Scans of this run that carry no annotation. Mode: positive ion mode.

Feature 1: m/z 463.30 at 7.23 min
mass=95.05;height=12
mass=124.93;height=12
mass=143.09;height=12
mass=156.08;height=11
mass=216.10;height=14
mass=217.16;height=13
mass=218.08;height=11
mass=265.18;height=16
mass=289.20;height=11
mass=337.15;height=10
mass=375.26;height=15
mass=377.22;height=13
mass=380.22;height=10
mass=394.89;height=10
mass=399.99;height=16
mass=439.17;height=15
mass=460.34;height=11
mass=463.31;height=100

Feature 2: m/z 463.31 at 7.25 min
mass=112.01;height=12
mass=115.08;height=10
mass=119.27;height=11
mass=127.04;height=10
mass=153.05;height=10
mass=160.53;height=11
mass=165.05;height=10
mass=199.13;height=10
mass=200.10;height=11
mass=243.11;height=10
mass=244.91;height=11
mass=286.52;height=11
mass=305.56;height=11
mass=367.18;height=11
mass=377.20;height=26
mass=403.28;height=11
mass=463.25;height=12
mass=463.30;height=100

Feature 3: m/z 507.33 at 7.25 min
mass=127.07;height=12
mass=135.82;height=13
mass=141.06;height=15
mass=171.07;height=14
mass=218.07;height=16
mass=243.12;height=12
mass=335.40;height=12
mass=335.76;height=12
mass=336.27;height=12
mass=340.51;height=13
mass=340.88;height=13
mass=356.84;height=14
mass=381.19;height=16
mass=382.20;height=13
mass=385.29;height=12
mass=422.21;height=15
mass=468.23;height=12
mass=507.33;height=100

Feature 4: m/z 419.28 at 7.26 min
mass=140.92;height=12
mass=142.06;height=15
mass=156.46;height=13
mass=157.04;height=10
mass=222.91;height=14
mass=242.77;height=13
mass=270.08;height=14
mass=275.64;height=11
mass=277.17;height=11
mass=293.13;height=13
mass=294.14;height=12
mass=324.84;height=10
mass=349.18;height=11
mass=375.17;height=12
mass=380.18;height=12
mass=393.22;height=14
mass=419.28;height=100
mass=419.33;height=11

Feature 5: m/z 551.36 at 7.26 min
mass=90.48;height=22
mass=170.12;height=26
mass=197.07;height=25
mass=208.95;height=19
mass=220.63;height=25
mass=251.09;height=21
mass=251.11;height=18
mass=279.20;height=19
mass=331.30;height=18
mass=332.82;height=17
mass=347.18;height=27
mass=426.29;height=32
mass=437.24;height=18
mass=465.23;height=20
mass=504.26;height=17
mass=549.31;height=22
mass=549.36;height=19
mass=551.35;height=100

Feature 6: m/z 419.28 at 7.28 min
mass=97.03;height=9
mass=155.07;height=8
mass=166.47;height=9
mass=171.06;height=13
mass=186.92;height=8
mass=190.43;height=10
mass=199.10;height=9
mass=217.15;height=8
mass=222.90;height=10
mass=265.73;height=10
mass=293.13;height=13
mass=294.14;height=13
mass=333.66;height=11
mass=410.10;height=9
mass=417.26;height=10
mass=417.31;height=8
mass=419.28;height=100
mass=419.40;height=9

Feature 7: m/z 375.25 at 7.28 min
mass=109.11;height=18
mass=111.04;height=21
mass=132.98;height=9
mass=161.28;height=16
mass=204.93;height=26
mass=222.91;height=15
mass=225.15;height=19
mass=249.11;height=13
mass=254.28;height=21
mass=263.11;height=22
mass=276.13;height=17
mass=281.05;height=18
mass=281.59;height=14
mass=289.16;height=12
mass=319.18;height=14
mass=329.19;height=23
mass=371.25;height=18
mass=375.25;height=100

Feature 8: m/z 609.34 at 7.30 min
mass=49.18;height=15
mass=77.30;height=14
mass=147.07;height=16
mass=200.95;height=14
mass=237.12;height=15
mass=278.24;height=19
mass=292.91;height=14
mass=299.17;height=14
mass=416.25;height=23
mass=488.95;height=16
mass=500.36;height=20
mass=577.38;height=16
mass=578.36;height=17
mass=586.05;height=16
mass=607.38;height=15
mass=609.34;height=100
mass=609.39;height=19
mass=609.47;height=18

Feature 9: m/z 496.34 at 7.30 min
mass=149.11;height=29
mass=158.97;height=20
mass=163.08;height=24
mass=164.91;height=21
mass=184.08;height=24
mass=226.97;height=25
mass=250.15;height=22
mass=263.12;height=23
mass=325.86;height=24
mass=329.94;height=20
mass=334.14;height=27
mass=360.25;height=20
mass=361.85;height=18
mass=379.19;height=24
mass=379.36;height=26
mass=389.14;height=24
mass=389.25;height=20
mass=496.33;height=100

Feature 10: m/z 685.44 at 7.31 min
mass=104.01;height=75
mass=237.31;height=71
mass=247.11;height=67
mass=289.26;height=66
mass=347.14;height=71
mass=347.22;height=64
mass=379.30;height=62
mass=417.23;height=77
mass=433.27;height=66
mass=489.33;height=64
mass=505.96;height=79
mass=506.79;height=64
mass=531.31;height=100
mass=551.30;height=71
mass=623.06;height=62
mass=623.26;height=67
mass=682.50;height=67
mass=685.44;height=80

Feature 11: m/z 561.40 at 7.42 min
mass=68.01;height=21
mass=130.47;height=29
mass=145.12;height=21
mass=177.11;height=29
mass=223.91;height=19
mass=224.09;height=20
mass=226.94;height=23
mass=235.14;height=29
mass=238.94;height=24
mass=282.91;height=32
mass=288.93;height=21
mass=302.93;height=18
mass=330.90;height=23
mass=358.13;height=19
mass=407.19;height=20
mass=451.21;height=18
mass=545.84;height=20
mass=561.40;height=100

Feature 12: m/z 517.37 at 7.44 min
mass=62.94;height=24
mass=114.95;height=30
mass=142.06;height=39
mass=235.13;height=19
mass=251.43;height=29
mass=277.18;height=19
mass=291.24;height=19
mass=305.13;height=21
mass=377.26;height=21
mass=382.83;height=23
mass=389.29;height=25
mass=410.20;height=25
mass=433.25;height=27
mass=448.36;height=21
mass=496.32;height=33
mass=517.22;height=29
mass=517.26;height=21
mass=517.37;height=100

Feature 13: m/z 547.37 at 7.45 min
mass=164.14;height=55
mass=180.98;height=91
mass=230.93;height=65
mass=235.09;height=58
mass=236.05;height=69
mass=243.09;height=77
mass=277.13;height=62
mass=298.94;height=52
mass=344.22;height=60
mass=357.14;height=62
mass=400.55;height=55
mass=420.81;height=55
mass=433.06;height=75
mass=439.30;height=63
mass=465.25;height=54
mass=489.36;height=71
mass=547.36;height=65
mass=547.51;height=100

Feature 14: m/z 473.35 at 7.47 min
mass=173.08;height=17
mass=198.41;height=18
mass=202.02;height=19
mass=206.05;height=21
mass=239.18;height=18
mass=258.41;height=20
mass=277.00;height=18
mass=277.14;height=19
mass=278.04;height=23
mass=369.13;height=18
mass=387.14;height=17
mass=401.14;height=18
mass=413.24;height=23
mass=415.51;height=17
mass=416.30;height=18
mass=456.57;height=17
mass=469.85;height=18
mass=473.34;height=100

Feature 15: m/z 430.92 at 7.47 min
mass=68.45;height=16
mass=98.48;height=15
mass=158.96;height=24
mass=165.05;height=27
mass=226.96;height=15
mass=246.42;height=20
mass=247.13;height=16
mass=265.10;height=18
mass=293.14;height=14
mass=300.89;height=24
mass=322.62;height=14
mass=322.86;height=22
mass=355.20;height=27
mass=361.21;height=18
mass=370.18;height=21
mass=394.78;height=22
mass=429.32;height=100
mass=431.30;height=14

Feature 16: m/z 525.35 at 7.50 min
mass=166.06;height=19
mass=181.09;height=18
mass=189.08;height=20
mass=222.90;height=18
mass=261.17;height=21
mass=262.93;height=17
mass=282.98;height=19
mass=295.13;height=16
mass=295.17;height=16
mass=323.88;height=23
mass=330.73;height=23
mass=383.06;height=25
mass=413.19;height=13
mass=440.24;height=14
mass=458.35;height=16
mass=503.34;height=15
mass=517.47;height=20
mass=525.36;height=100

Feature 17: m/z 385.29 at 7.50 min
mass=106.07;height=18
mass=164.04;height=17
mass=189.23;height=20
mass=249.11;height=36
mass=267.52;height=11
mass=270.90;height=26
mass=278.87;height=16
mass=296.33;height=17
mass=331.15;height=15
mass=381.77;height=7
mass=385.16;height=21
mass=385.29;height=100
mass=385.34;height=21
mass=385.50;height=4

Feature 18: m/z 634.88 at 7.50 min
mass=122.78;height=40
mass=158.96;height=82
mass=207.06;height=28
mass=226.95;height=100
mass=235.14;height=31
mass=265.14;height=31
mass=277.14;height=36
mass=310.20;height=32
mass=319.22;height=34
mass=325.15;height=28
mass=390.86;height=35
mass=412.34;height=30
mass=464.58;height=27
mass=558.53;height=31
mass=600.37;height=34
mass=631.28;height=28
mass=632.90;height=41
mass=633.37;height=40

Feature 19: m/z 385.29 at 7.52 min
mass=104.28;height=36
mass=121.10;height=14
mass=160.44;height=16
mass=163.10;height=23
mass=187.92;height=24
mass=199.12;height=29
mass=229.86;height=12
mass=290.69;height=19
mass=297.26;height=21
mass=329.16;height=20
mass=329.20;height=26
mass=331.90;height=7
mass=360.68;height=3
mass=385.30;height=100

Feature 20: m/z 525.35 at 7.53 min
mass=173.11;height=13
mass=175.13;height=18
mass=185.89;height=19
mass=203.16;height=13
mass=223.09;height=14
mass=235.13;height=17
mass=236.07;height=12
mass=238.95;height=16
mass=247.13;height=18
mass=294.93;height=15
mass=313.14;height=15
mass=317.22;height=16
mass=360.15;height=12
mass=372.18;height=18
mass=386.92;height=13
mass=425.79;height=14
mass=522.27;height=25
mass=525.35;height=100

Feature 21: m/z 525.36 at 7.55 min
mass=115.23;height=13
mass=184.07;height=13
mass=219.14;height=22
mass=240.91;height=12
mass=247.17;height=19
mass=255.01;height=20
mass=281.14;height=14
mass=322.90;height=17
mass=329.87;height=18
mass=336.22;height=13
mass=353.20;height=15
mass=364.85;height=16
mass=374.62;height=18
mass=461.36;height=14
mass=494.28;height=22
mass=523.52;height=13
mass=525.25;height=16
mass=525.35;height=100

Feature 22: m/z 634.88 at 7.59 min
mass=158.96;height=42
mass=159.97;height=23
mass=189.16;height=31
mass=226.95;height=100
mass=227.95;height=23
mass=277.19;height=25
mass=285.16;height=24
mass=349.23;height=24
mass=361.28;height=26
mass=362.93;height=31
mass=379.23;height=32
mass=399.26;height=33
mass=433.31;height=24
mass=458.84;height=27
mass=475.33;height=27
mass=611.39;height=31
mass=631.42;height=23
mass=633.28;height=25

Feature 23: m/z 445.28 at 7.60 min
mass=165.09;height=45
mass=232.88;height=19
mass=261.10;height=36
mass=277.07;height=27
mass=284.16;height=26
mass=305.25;height=24
mass=310.32;height=31
mass=321.18;height=27
mass=324.49;height=31
mass=345.93;height=19
mass=353.23;height=26
mass=357.28;height=26
mass=362.13;height=23
mass=363.76;height=22
mass=363.99;height=26
mass=443.33;height=100
mass=445.26;height=23
mass=445.34;height=25

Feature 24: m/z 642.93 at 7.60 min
mass=140.90;height=36
mass=158.97;height=37
mass=181.08;height=45
mass=195.07;height=43
mass=203.06;height=41
mass=240.24;height=44
mass=287.30;height=46
mass=371.16;height=62
mass=371.23;height=45
mass=405.18;height=38
mass=418.14;height=39
mass=439.18;height=39
mass=482.80;height=45
mass=581.43;height=38
mass=583.47;height=40
mass=640.95;height=45
mass=642.53;height=54
mass=642.91;height=100

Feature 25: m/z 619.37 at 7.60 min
mass=115.07;height=73
mass=261.14;height=60
mass=263.13;height=64
mass=275.12;height=66
mass=299.93;height=57
mass=350.20;height=56
mass=378.21;height=83
mass=402.28;height=54
mass=436.87;height=57
mass=437.29;height=57
mass=471.30;height=57
mass=528.35;height=57
mass=575.61;height=74
mass=579.15;height=71
mass=587.87;height=66
mass=617.28;height=64
mass=617.36;height=73
mass=619.41;height=100

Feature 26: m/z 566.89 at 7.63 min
mass=93.14;height=25
mass=128.94;height=26
mass=158.96;height=100
mass=172.08;height=41
mass=188.18;height=42
mass=192.11;height=30
mass=226.95;height=50
mass=228.20;height=30
mass=261.15;height=32
mass=298.91;height=38
mass=307.15;height=29
mass=310.30;height=31
mass=489.15;height=28
mass=499.23;height=45
mass=563.31;height=28
mass=563.40;height=38
mass=565.35;height=27
mass=567.14;height=26

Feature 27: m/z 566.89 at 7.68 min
mass=90.97;height=34
mass=158.97;height=100
mass=178.99;height=27
mass=195.11;height=51
mass=225.05;height=28
mass=226.95;height=100
mass=227.95;height=31
mass=251.12;height=36
mass=261.15;height=29
mass=300.89;height=30
mass=307.19;height=39
mass=335.18;height=67
mass=362.98;height=28
mass=395.40;height=40
mass=544.35;height=41
mass=565.10;height=34
mass=565.34;height=33
mass=567.25;height=31

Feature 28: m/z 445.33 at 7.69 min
mass=65.29;height=89
mass=178.99;height=85
mass=191.11;height=77
mass=231.84;height=94
mass=279.76;height=94
mass=316.25;height=72
mass=335.19;height=85
mass=351.82;height=83
mass=359.18;height=96
mass=369.24;height=72
mass=376.17;height=79
mass=389.25;height=77
mass=419.17;height=85
mass=427.69;height=77
mass=428.24;height=79
mass=443.36;height=85
mass=445.25;height=100
mass=445.28;height=87

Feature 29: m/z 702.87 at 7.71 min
mass=63.27;height=29
mass=120.32;height=27
mass=125.02;height=26
mass=147.99;height=40
mass=158.97;height=100
mass=207.84;height=39
mass=226.95;height=96
mass=233.11;height=31
mass=320.14;height=33
mass=362.94;height=26
mass=465.28;height=31
mass=476.37;height=28
mass=589.71;height=26
mass=628.42;height=26
mass=636.71;height=28
mass=657.97;height=29
mass=699.99;height=35
mass=700.42;height=29

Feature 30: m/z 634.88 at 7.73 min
mass=76.83;height=24
mass=90.98;height=30
mass=109.10;height=27
mass=111.79;height=24
mass=144.93;height=24
mass=152.74;height=26
mass=158.96;height=100
mass=191.07;height=24
mass=223.22;height=24
mass=226.95;height=75
mass=265.13;height=31
mass=323.14;height=29
mass=432.28;height=26
mass=500.33;height=25
mass=599.91;height=31
mass=603.41;height=36
mass=613.53;height=28
mass=632.24;height=25

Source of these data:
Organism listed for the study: Actinomyces
Acquired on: maXis
Study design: Fractions of extracts from 39 marine-derived actinomycete bacterial strains were analysed by LC-MS for natural product discovery. Solvent blanks are interspersed between samples. No experimental comparison is designed.
Study: ICBG Stuffs Upload
MassIVE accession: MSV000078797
